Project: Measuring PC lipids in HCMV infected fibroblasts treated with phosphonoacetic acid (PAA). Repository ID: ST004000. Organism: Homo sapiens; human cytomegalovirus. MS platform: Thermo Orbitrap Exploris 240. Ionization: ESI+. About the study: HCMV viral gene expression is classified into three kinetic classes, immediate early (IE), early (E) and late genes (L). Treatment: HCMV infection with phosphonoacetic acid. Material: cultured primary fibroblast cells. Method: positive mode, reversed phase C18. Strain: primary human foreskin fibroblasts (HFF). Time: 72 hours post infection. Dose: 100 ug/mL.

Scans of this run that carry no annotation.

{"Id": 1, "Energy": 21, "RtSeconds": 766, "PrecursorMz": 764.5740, "peaks": {"102.1277": 100, "607.3916": 1, "663.4540": 1, "764.5743": 34}}

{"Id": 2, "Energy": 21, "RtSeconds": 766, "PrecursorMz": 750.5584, "peaks": {"88.1120": 100, "607.3907": 1, "663.4542": 1, "750.5583": 59}}

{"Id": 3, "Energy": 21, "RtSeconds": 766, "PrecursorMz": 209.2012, "peaks": {"149.0233": 5, "167.0340": 1, "209.2011": 100}}

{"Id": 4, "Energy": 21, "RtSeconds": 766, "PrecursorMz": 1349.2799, "peaks": {"161.1325": 7, "369.3516": 100, "492.8861": 4, "696.6650": 17, "960.5734": 5}}

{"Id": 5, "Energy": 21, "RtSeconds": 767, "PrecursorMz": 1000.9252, "peaks": {"112.0898": 7, "194.1617": 6, "204.7994": 6, "337.2479": 7, "508.9699": 7, "612.6500": 7, "786.7595": 7, "848.4749": 6, "1000.9246": 100}}

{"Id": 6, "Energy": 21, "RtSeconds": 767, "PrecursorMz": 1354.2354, "peaks": {"197.2512": 5, "333.2760": 7, "350.4026": 4, "352.2638": 6, "360.7314": 5, "362.8818": 4, "372.0952": 5, "701.6199": 100, "702.6245": 14, "752.9023": 5, "775.1020": 5, "896.7513": 5, "1154.1807": 5}}

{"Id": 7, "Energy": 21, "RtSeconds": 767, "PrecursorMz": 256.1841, "peaks": {"88.0757": 1, "194.0093": 5, "256.1842": 100}}

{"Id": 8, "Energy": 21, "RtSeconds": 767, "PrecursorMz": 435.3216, "peaks": {"75.9376": 25, "129.0930": 25, "177.7848": 26, "191.8431": 26, "196.7769": 24, "253.7642": 25, "370.1877": 27, "435.3246": 100}}

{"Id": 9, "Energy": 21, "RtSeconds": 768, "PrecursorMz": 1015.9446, "peaks": {"259.8416": 5, "552.6934": 5, "1007.0513": 5, "1015.9446": 100}}

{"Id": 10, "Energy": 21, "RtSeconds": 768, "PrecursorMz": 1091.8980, "peaks": {"203.0850": 13, "214.8197": 3, "237.0798": 4, "288.6884": 3, "379.0489": 3, "413.2662": 100, "414.2700": 6, "444.5003": 3, "627.3406": 3, "639.5860": 3, "701.4095": 4, "927.7960": 3, "1015.0048": 3}}

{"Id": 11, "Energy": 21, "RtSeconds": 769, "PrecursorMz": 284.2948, "peaks": {"88.0758": 1, "284.2947": 100}}

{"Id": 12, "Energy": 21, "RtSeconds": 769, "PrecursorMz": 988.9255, "peaks": {"168.1982": 10, "288.1231": 9, "312.9905": 10, "402.9350": 10, "540.2460": 9, "759.4193": 11, "917.2797": 10, "988.9278": 100}}
